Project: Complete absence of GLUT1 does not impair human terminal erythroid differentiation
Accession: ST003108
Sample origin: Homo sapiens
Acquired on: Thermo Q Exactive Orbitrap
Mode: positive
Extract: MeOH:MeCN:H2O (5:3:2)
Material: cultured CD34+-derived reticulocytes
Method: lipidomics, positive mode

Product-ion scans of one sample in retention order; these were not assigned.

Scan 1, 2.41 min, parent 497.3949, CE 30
50.973 <9>
54.079 <8>
59.061 <100>
66.043 <11>
130.167 <10>
153.070 <11>
246.824 <13>
289.763 <14>
369.324 <13>

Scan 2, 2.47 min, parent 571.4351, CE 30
59.061 <7>
92.105 <9>
107.050 <4>
383.330 <100>

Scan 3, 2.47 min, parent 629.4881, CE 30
59.061 <100>
92.103 <21>
517.504 <5>
530.034 <5>

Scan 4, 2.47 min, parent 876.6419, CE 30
86.097 <6>
184.073 <100>
774.286 <4>

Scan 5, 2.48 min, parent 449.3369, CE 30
59.061 <100>

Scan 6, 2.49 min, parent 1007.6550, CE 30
84.911 <34>
92.105 <100>
224.880 <39>
489.447 <38>
854.328 <48>

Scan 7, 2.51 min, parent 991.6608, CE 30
92.101 <100>
107.879 <24>
241.032 <29>
249.864 <29>
382.304 <29>
410.880 <31>

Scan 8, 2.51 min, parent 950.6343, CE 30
85.029 <13>
92.101 <6>
92.106 <6>
163.112 <4>
203.107 <8>
219.174 <8>
221.117 <15>
259.143 <9>
259.169 <100>
415.174 <7>
543.295 <14>
599.358 <9>
689.187 <5>
691.339 <7>

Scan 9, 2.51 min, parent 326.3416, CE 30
71.912 <2>
285.294 <3>
326.342 <100>

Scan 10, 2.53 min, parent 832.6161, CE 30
86.097 <4>
92.100 <5>
92.106 <5>
184.073 <100>
756.551 <4>

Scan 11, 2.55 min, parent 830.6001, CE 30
92.102 <14>
184.073 <100>
386.112 <4>
413.221 <4>
630.626 <5>
724.111 <4>

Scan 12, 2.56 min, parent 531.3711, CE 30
59.061 <100>

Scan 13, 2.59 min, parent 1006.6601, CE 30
92.104 <100>
163.111 <47>
219.174 <69>
321.133 <79>
377.195 <53>
415.173 <54>
469.185 <47>
471.239 <54>
487.194 <74>
525.247 <23>
527.296 <32>
543.256 <33>
599.319 <27>
635.243 <53>

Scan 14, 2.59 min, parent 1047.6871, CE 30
92.101 <81>
92.106 <100>
124.081 <69>
162.839 <50>
181.131 <54>
224.179 <58>
273.242 <56>
328.224 <53>
346.161 <57>
364.176 <54>
514.048 <69>
563.531 <54>

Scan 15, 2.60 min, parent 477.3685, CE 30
59.061 <100>
92.102 <5>

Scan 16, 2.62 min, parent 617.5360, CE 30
59.061 <100>

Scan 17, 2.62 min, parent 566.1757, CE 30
59.061 <16>
92.105 <41>
223.063 <100>
225.043 <63>
227.021 <16>
283.029 <24>
299.062 <26>
303.110 <16>
327.092 <46>
364.131 <16>
388.794 <18>
392.448 <14>
443.079 <17>
462.718 <16>

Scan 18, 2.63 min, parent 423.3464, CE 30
57.071 <79>
59.061 <39>
69.070 <28>
71.086 <100>
85.102 <80>
165.090 <47>
177.090 <44>
179.106 <42>
191.108 <31>
214.128 <29>
334.816 <30>
356.814 <26>

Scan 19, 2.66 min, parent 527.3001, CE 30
59.061 <25>
83.050 <13>
88.870 <4>
92.103 <7>
116.079 <5>
149.060 <16>
163.112 <100>
230.002 <5>
337.658 <5>
365.194 <12>
527.303 <44>

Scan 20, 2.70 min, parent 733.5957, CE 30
86.097 <5>
92.105 <10>
184.073 <100>
549.365 <4>

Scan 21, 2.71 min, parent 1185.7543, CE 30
105.037 <76>
115.623 <67>
355.865 <85>
674.414 <100>

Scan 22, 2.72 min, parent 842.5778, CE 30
59.061 <100>
92.106 <15>
115.020 <5>
174.038 <4>
184.073 <23>
221.040 <5>
481.747 <5>
745.011 <5>

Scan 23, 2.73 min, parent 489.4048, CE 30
59.061 <100>

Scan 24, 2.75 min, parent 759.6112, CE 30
86.097 <5>
92.103 <6>
184.073 <100>

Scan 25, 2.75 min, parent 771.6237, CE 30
59.061 <100>
73.089 <9>
184.073 <16>
184.891 <12>
286.959 <11>

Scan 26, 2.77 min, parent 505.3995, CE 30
59.061 <100>
92.100 <5>
92.105 <7>
107.530 <4>

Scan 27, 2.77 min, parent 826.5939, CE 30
86.097 <11>
92.103 <6>
184.073 <100>

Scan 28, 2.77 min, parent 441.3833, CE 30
59.061 <100>
92.104 <9>
147.184 <5>
314.362 <5>
423.493 <5>

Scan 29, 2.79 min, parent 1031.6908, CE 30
92.102 <100>
127.931 <25>
311.665 <23>
499.042 <28>
537.254 <30>

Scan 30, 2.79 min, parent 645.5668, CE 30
59.061 <100>
87.799 <4>
92.104 <16>
105.860 <4>
267.605 <4>

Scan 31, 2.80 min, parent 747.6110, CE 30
177.142 <4>
184.073 <100>
403.945 <4>
476.115 <4>

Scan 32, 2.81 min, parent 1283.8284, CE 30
92.104 <100>
226.167 <29>
311.764 <29>
701.786 <36>
1092.724 <34>
1136.042 <37>

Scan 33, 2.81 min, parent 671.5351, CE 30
59.061 <100>
92.103 <15>

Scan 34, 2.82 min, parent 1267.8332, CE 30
107.818 <75>
148.029 <81>
664.643 <95>
900.652 <100>

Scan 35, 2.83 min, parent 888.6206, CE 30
86.097 <5>
92.102 <6>
184.073 <100>

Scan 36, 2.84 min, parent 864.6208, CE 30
86.097 <5>
184.073 <100>

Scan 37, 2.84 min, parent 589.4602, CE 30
59.027 <8>
59.061 <100>
63.036 <8>
98.967 <9>
204.114 <10>

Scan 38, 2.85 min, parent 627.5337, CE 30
57.071 <84>
59.061 <41>
67.055 <41>
71.086 <60>
81.070 <55>
85.102 <40>
91.055 <48>
95.086 <53>
111.994 <38>
121.004 <34>
278.156 <43>
341.305 <100>

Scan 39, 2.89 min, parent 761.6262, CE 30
86.097 <6>
184.073 <100>
185.077 <7>

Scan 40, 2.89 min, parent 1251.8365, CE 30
92.099 <56>
92.106 <100>
283.772 <29>
563.820 <27>
833.084 <29>
863.468 <31>
1222.902 <38>

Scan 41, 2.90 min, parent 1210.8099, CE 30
92.101 <5>
92.107 <4>
203.107 <13>
219.175 <6>
259.169 <100>

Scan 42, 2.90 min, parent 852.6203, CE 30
86.097 <5>
92.105 <8>
184.073 <100>

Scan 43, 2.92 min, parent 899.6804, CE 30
69.099 <7>
86.097 <7>
92.103 <50>
184.074 <100>
240.006 <7>
301.012 <7>
419.234 <8>

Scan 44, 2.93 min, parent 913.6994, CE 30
70.945 <10>
92.101 <31>
92.107 <19>
171.195 <11>
184.073 <100>
187.826 <11>
857.847 <13>

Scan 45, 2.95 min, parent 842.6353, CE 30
86.097 <5>
184.073 <100>

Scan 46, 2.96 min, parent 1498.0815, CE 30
133.933 <9>
138.947 <9>
184.073 <100>
593.004 <9>
1078.690 <10>

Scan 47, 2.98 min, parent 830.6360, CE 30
86.097 <6>
92.103 <5>
184.073 <100>

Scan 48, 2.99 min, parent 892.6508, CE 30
77.089 <5>
89.067 <6>
114.028 <6>
184.073 <100>
849.798 <6>
867.715 <7>

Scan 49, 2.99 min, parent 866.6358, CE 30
86.097 <5>
92.102 <6>
184.073 <100>
510.207 <4>
573.176 <4>
827.980 <5>

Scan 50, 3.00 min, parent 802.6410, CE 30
86.097 <6>
92.105 <5>
184.073 <100>

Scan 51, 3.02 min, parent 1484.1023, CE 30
143.884 <5>
184.073 <100>
275.082 <5>
486.591 <6>

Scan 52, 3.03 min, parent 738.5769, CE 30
86.097 <8>
184.073 <100>
339.045 <5>
413.478 <5>
644.418 <5>

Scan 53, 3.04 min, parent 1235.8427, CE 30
92.105 <100>
294.715 <30>
753.494 <33>
1089.140 <35>

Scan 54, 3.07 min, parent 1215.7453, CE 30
92.102 <26>
149.858 <16>
198.958 <21>
422.776 <16>
1215.737 <100>

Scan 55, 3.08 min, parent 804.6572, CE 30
86.097 <5>
184.073 <100>

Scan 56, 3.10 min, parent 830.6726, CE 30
86.097 <5>
184.073 <100>

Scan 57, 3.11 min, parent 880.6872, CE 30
86.097 <5>
184.073 <100>

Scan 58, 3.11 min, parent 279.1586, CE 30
57.071 <12>
71.086 <5>
92.104 <5>
98.976 <35>
116.986 <18>
134.996 <8>
149.023 <100>
153.966 <6>
158.973 <7>
167.034 <5>
176.983 <18>
177.043 <10>

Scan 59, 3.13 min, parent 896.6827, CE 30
73.106 <4>
92.104 <7>
184.073 <100>
271.125 <6>
776.219 <5>

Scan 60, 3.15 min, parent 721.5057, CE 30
59.061 <100>

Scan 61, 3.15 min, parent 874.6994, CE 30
71.409 <4>
79.252 <4>
79.663 <5>
83.603 <5>
92.103 <8>
146.331 <6>
156.563 <6>
165.292 <7>
184.073 <100>
204.421 <5>
445.490 <6>

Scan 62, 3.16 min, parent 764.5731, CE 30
60.082 <4>
102.128 <100>

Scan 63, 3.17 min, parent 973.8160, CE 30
92.102 <100>
148.929 <59>
170.356 <49>
615.915 <54>

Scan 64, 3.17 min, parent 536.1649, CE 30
73.047 <11>
91.058 <12>
92.102 <11>
92.106 <7>
149.045 <13>
167.055 <37>
207.940 <6>
223.064 <7>
239.095 <9>
281.051 <12>
299.061 <100>
344.976 <20>
359.028 <14>
415.036 <19>

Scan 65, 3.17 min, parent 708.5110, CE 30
57.898 <19>
92.103 <58>
135.834 <21>
185.155 <22>
331.193 <23>
351.774 <23>
439.206 <41>
488.979 <28>
495.264 <96>
519.799 <28>
551.328 <100>
607.387 <73>
642.462 <23>
703.764 <26>

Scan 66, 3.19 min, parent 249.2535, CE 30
118.123 <40>
132.138 <100>

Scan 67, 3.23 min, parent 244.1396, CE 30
92.103 <6>
99.124 <5>
101.009 <21>
101.950 <22>
115.954 <6>
119.019 <100>
119.961 <7>
137.029 <27>
142.035 <58>
160.045 <14>
160.987 <9>
161.066 <96>
179.076 <38>
179.958 <11>

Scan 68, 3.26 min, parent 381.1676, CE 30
55.801 <22>
57.443 <23>
61.878 <21>
84.015 <26>
87.371 <23>
145.990 <25>
154.685 <26>
160.273 <28>
381.166 <100>

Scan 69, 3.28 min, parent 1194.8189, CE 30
92.102 <58>
219.175 <58>
309.957 <49>
536.258 <48>
563.222 <100>
619.286 <93>
725.948 <61>
796.068 <58>

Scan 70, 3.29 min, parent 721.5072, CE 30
59.061 <100>
92.105 <24>
172.048 <10>
302.779 <10>

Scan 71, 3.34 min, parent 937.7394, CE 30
77.910 <23>
86.071 <22>
92.102 <100>
154.844 <23>
171.870 <30>
174.783 <26>
307.235 <26>
450.358 <30>
460.072 <25>

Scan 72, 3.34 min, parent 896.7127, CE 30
86.917 <38>
92.103 <100>
197.080 <51>
406.764 <46>
679.111 <48>

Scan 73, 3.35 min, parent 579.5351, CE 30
57.071 <100>
71.086 <72>
95.086 <68>
97.102 <58>
164.971 <46>
202.050 <45>
213.876 <53>
402.320 <49>
425.276 <50>
579.533 <66>

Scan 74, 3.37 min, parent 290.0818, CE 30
92.104 <12>
129.841 <5>
143.156 <5>
169.085 <14>
187.976 <27>
193.012 <7>
205.988 <100>
246.019 <11>

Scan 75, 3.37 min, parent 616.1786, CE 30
58.069 <87>
95.983 <84>
157.023 <89>
319.690 <100>

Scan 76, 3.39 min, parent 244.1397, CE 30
72.090 <6>
101.009 <27>
101.950 <22>
115.954 <9>
119.019 <87>
133.965 <8>
137.029 <29>
142.035 <58>
160.045 <20>
160.987 <14>
161.066 <100>
179.077 <45>
179.957 <11>
184.082 <7>

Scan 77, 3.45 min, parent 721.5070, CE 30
59.061 <100>
92.101 <15>
92.105 <22>
370.863 <14>

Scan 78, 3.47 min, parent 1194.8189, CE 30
83.066 <63>
92.103 <70>
100.139 <64>
206.784 <66>
219.175 <72>
272.198 <65>
509.133 <73>
548.413 <71>
563.227 <100>
886.394 <79>

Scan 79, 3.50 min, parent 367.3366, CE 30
50.573 <66>
53.943 <52>
56.810 <50>
71.764 <50>
73.125 <50>
73.306 <59>
81.553 <60>
109.214 <55>
118.721 <56>
122.518 <59>
194.483 <76>
211.258 <64>
367.332 <100>

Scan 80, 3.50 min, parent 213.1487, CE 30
81.007 <61>
85.066 <62>
88.113 <100>
92.102 <71>
100.112 <75>
107.018 <75>
180.211 <68>

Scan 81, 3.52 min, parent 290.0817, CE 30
88.033 <5>
92.100 <9>
92.106 <10>
169.086 <11>
187.977 <26>
205.988 <100>
242.248 <5>
246.019 <9>
248.034 <7>

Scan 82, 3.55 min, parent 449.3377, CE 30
59.061 <100>
74.961 <5>
209.115 <6>
375.753 <6>

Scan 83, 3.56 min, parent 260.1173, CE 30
92.101 <13>
92.107 <9>
98.976 <100>
114.983 <17>
116.986 <51>
134.997 <10>
135.033 <11>
135.957 <15>
140.002 <10>
153.967 <18>
158.012 <13>
158.972 <60>
176.983 <80>
177.044 <16>

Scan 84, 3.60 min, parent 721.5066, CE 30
56.048 <17>
57.057 <15>
59.061 <100>
78.924 <17>
92.099 <34>
92.105 <65>
110.895 <18>
351.656 <24>

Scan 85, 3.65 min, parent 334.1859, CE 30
62.968 <55>
65.901 <50>
90.043 <55>
92.104 <100>

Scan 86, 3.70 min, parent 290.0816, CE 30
145.966 <6>
169.086 <11>
187.977 <23>
205.987 <100>
246.019 <11>
248.035 <7>

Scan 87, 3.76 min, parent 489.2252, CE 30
59.061 <62>
165.894 <31>
198.236 <27>
261.831 <32>
299.332 <29>
365.085 <31>
489.223 <100>

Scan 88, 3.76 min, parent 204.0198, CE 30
92.103 <100>
135.163 <25>
187.977 <74>
201.002 <32>

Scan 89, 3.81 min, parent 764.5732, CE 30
54.070 <12>
102.128 <100>
109.112 <16>
282.822 <18>
509.952 <13>
736.596 <18>

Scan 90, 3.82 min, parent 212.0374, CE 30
69.935 <47>
92.102 <70>
128.964 <49>
146.975 <100>
169.990 <69>

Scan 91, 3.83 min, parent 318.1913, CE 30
71.089 <64>
183.016 <71>
258.270 <100>
282.838 <100>
